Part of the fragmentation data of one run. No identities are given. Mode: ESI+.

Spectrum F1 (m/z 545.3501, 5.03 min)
(527.150,1000)
(528.411,542)
(485.262,307)
(415.273,203)
(457.150,168)
(510.262,167)
(487.043,129)
(513.424,102)
(509.387,100)
(469.312,99)
(255.221,96)
(311.134,95)
(499.301,95)
(489.314,85)
(359.302,83)
(468.418,82)
(501.343,81)
(482.715,81)
(339.273,74)
(441.225,73)
(423.198,73)
(455.383,68)

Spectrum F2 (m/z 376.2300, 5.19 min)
(359.169,1000)
(320.108,561)
(157.031,481)
(341.202,453)
(99.050,339)
(319.132,272)
(358.352,240)
(113.078,128)
(97.075,110)
(111.135,88)
(169.074,87)
(115.140,74)
(313.252,70)
(331.283,68)
(299.154,65)
(123.124,59)
(316.301,55)
(325.199,54)
(109.117,53)
(171.137,53)
(125.059,52)
(101.105,50)

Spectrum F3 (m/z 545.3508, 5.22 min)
(536.177,1000)
(527.310,651)
(528.338,428)
(536.909,365)
(485.176,236)
(510.248,224)
(457.214,178)
(299.908,162)
(513.353,123)
(487.296,121)
(526.613,117)
(469.391,110)
(509.322,102)
(489.207,95)
(501.478,94)
(415.350,93)
(255.212,89)
(431.205,82)
(269.198,78)
(267.207,76)
(299.033,76)
(355.252,76)

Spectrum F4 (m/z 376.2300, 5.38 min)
(359.188,1000)
(320.131,925)
(157.108,476)
(319.145,411)
(341.191,389)
(99.061,374)
(358.405,246)
(97.036,117)
(113.102,114)
(115.077,85)
(169.105,84)
(357.313,81)
(313.121,73)
(123.070,68)
(299.216,65)
(141.076,59)
(101.131,58)
(316.218,57)
(331.248,53)
(215.158,52)
(109.078,45)
(111.093,45)

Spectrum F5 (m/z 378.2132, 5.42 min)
(361.299,1000)
(360.368,825)
(99.126,413)
(115.072,345)
(157.136,316)
(123.059,292)
(141.078,278)
(113.128,276)
(101.061,241)
(97.112,240)
(318.140,240)
(248.191,176)
(359.677,167)
(343.224,149)
(197.133,135)
(111.066,134)
(137.148,123)
(109.122,121)
(342.288,116)
(95.082,108)
(155.185,106)
(159.118,97)

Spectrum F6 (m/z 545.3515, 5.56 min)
(273.245,1000)
(272.249,860)
(274.221,149)
(527.218,56)
(528.340,22)

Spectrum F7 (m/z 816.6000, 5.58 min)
(758.550,1000)
(757.657,135)
(272.221,118)

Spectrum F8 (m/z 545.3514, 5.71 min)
(273.286,1000)
(272.277,893)
(527.388,428)
(528.338,265)
(510.379,157)
(274.289,144)
(487.316,124)
(526.514,123)
(485.186,104)
(457.339,98)
(501.199,71)
(184.200,70)
(186.174,69)
(536.323,61)
(185.163,48)
(341.322,42)
(468.318,39)
(450.305,39)
(431.214,38)
(285.184,38)
(355.220,38)
(415.193,37)

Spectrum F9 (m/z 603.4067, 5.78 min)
(545.325,1000)
(491.280,314)
(277.228,187)
(321.219,177)
(559.377,123)
(515.357,121)
(177.073,64)
(133.044,51)
(299.192,46)
(265.176,43)
(279.215,43)
(309.168,37)
(585.435,37)
(221.128,35)
(303.305,33)
(235.059,31)
(233.257,27)
(403.220,26)
(175.187,26)
(545.993,25)
(255.241,22)
(409.294,22)

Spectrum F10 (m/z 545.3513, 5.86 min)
(527.460,1000)
(528.463,667)
(526.352,536)
(487.278,392)
(510.388,293)
(415.157,238)
(355.128,235)
(457.229,229)
(509.292,172)
(499.201,144)
(227.181,134)
(186.111,126)
(485.245,123)
(429.228,123)
(283.219,114)
(341.194,107)
(158.145,104)
(327.230,103)
(456.124,101)
(413.278,98)
(452.326,97)
(358.332,93)

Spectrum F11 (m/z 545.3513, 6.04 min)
(526.441,1000)
(527.417,894)
(528.392,341)
(184.186,195)
(415.388,153)
(510.404,129)
(485.450,108)
(441.323,104)
(509.605,103)
(457.361,101)
(501.577,89)
(191.172,87)
(185.116,81)
(427.363,78)
(487.488,73)
(499.326,62)
(492.584,61)
(513.409,58)
(413.385,56)
(343.214,55)
(339.147,52)
(267.226,47)

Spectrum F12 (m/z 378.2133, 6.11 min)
(360.280,1000)
(361.209,910)
(322.176,477)
(157.074,441)
(115.042,402)
(97.084,395)
(321.240,306)
(101.081,306)
(113.077,280)
(318.196,273)
(123.115,267)
(141.098,254)
(359.291,228)
(111.097,214)
(343.128,212)
(248.258,195)
(109.147,167)
(327.196,151)
(231.206,145)
(320.204,141)
(139.174,135)
(289.284,129)

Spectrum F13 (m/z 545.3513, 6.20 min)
(527.401,1000)
(528.426,606)
(389.336,192)
(485.208,168)
(494.210,155)
(509.385,137)
(499.406,121)
(367.435,103)
(486.764,101)
(471.322,101)
(501.284,100)
(419.194,86)
(510.542,85)
(513.312,83)
(492.595,81)
(529.138,79)
(255.259,79)
(175.177,78)
(122.160,77)
(221.184,76)
(341.143,74)
(414.049,73)

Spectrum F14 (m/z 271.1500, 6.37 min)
(165.088,1000)
(209.093,509)
(89.060,341)
(177.079,339)
(133.046,311)
(183.077,172)
(253.123,137)
(227.114,114)
(121.080,113)
(225.191,33)
(147.117,26)
(235.172,23)

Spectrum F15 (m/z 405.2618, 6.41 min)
(405.259,1000)
(387.312,397)
(388.275,107)
(369.260,68)
(345.285,61)
(373.280,47)
(331.183,38)
(317.268,36)
(347.221,36)
(377.302,29)
(359.237,23)
(123.126,23)
(370.198,18)
(177.107,18)
(363.336,18)
(233.152,16)
(267.205,15)
(329.160,15)
(291.058,14)
(235.114,14)
(293.192,13)
(361.381,13)

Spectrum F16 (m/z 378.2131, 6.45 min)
(361.175,1000)
(360.292,903)
(99.122,568)
(115.133,443)
(157.121,431)
(113.045,388)
(101.045,356)
(343.261,307)
(248.227,283)
(111.134,206)
(123.162,194)
(155.140,193)
(95.115,179)
(318.231,170)
(332.300,168)
(141.103,167)
(125.124,133)
(342.269,132)
(139.065,126)
(334.258,125)
(137.090,116)
(279.918,116)

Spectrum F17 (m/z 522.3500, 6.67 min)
(504.392,1000)
(184.098,875)
(185.072,364)
(503.426,316)
(186.063,221)
(502.430,33)

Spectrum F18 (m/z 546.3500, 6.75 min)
(184.074,1000)
(104.107,385)
(185.077,319)
(186.078,150)
(105.110,124)
(546.346,124)
(528.336,66)
(527.335,47)
(125.000,22)

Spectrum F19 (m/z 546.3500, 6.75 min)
(527.371,1000)
(528.363,547)
(184.088,290)
(529.371,137)
(185.054,85)
(186.054,25)

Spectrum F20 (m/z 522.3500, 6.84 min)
(504.347,1000)
(503.382,438)
(184.061,255)
(185.048,128)
(186.046,63)
(502.346,44)

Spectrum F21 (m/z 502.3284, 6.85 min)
(502.321,1000)
(443.237,252)
(361.275,106)
(484.283,74)
(485.319,49)
(443.974,10)

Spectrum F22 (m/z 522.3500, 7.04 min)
(184.074,1000)
(461.205,474)
(104.107,415)
(185.078,385)
(186.078,258)
(522.347,240)
(105.110,129)
(504.336,125)
(167.980,114)
(503.505,29)
(479.216,26)
(458.409,25)

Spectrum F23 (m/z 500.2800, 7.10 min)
(457.234,1000)
(500.281,158)
(439.224,137)
(337.275,40)
(145.998,20)

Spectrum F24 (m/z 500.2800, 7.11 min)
(439.221,1000)
(457.220,875)
(482.310,210)
(483.247,76)
(439.913,29)
(457.860,23)
(377.249,22)

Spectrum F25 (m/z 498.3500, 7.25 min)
(184.074,1000)
(185.077,435)
(186.078,302)
(498.346,68)
(104.107,34)
(480.336,31)

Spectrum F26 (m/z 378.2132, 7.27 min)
(360.273,1000)
(361.148,811)
(99.052,491)
(157.130,330)
(97.067,327)
(115.053,278)
(359.362,269)
(101.118,215)
(248.127,206)
(318.213,196)
(141.110,196)
(111.102,193)
(343.111,188)
(195.166,184)
(113.069,163)
(137.073,130)
(320.321,108)
(342.263,103)
(231.192,94)
(319.285,90)
(327.114,89)
(125.150,85)

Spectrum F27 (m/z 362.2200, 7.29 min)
(345.217,1000)
(344.253,338)
(327.161,157)
(157.156,153)
(99.071,143)
(343.414,139)
(113.123,134)
(97.125,126)
(101.141,106)
(306.078,105)
(123.095,97)
(243.190,85)
(111.111,82)
(295.267,74)
(302.175,74)
(260.183,70)
(299.268,65)
(230.235,65)
(287.260,63)
(181.163,61)
(115.116,60)
(139.101,60)

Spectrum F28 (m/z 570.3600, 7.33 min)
(552.384,1000)
(553.391,393)
(184.038,183)
(510.291,79)
(371.177,37)
(511.233,25)

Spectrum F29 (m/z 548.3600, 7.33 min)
(184.074,1000)
(104.107,383)
(185.078,315)
(186.078,231)
(548.362,211)
(105.110,123)
(530.351,91)
(530.532,37)

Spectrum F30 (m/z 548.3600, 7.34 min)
(529.431,1000)
(530.414,827)
(184.077,323)
(185.090,106)
(186.085,36)
(528.556,30)
(531.389,30)

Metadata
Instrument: LTQ Velos ETD
Run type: pooled QC
Method: LC-MS/MS lipidomics positive mode
Project: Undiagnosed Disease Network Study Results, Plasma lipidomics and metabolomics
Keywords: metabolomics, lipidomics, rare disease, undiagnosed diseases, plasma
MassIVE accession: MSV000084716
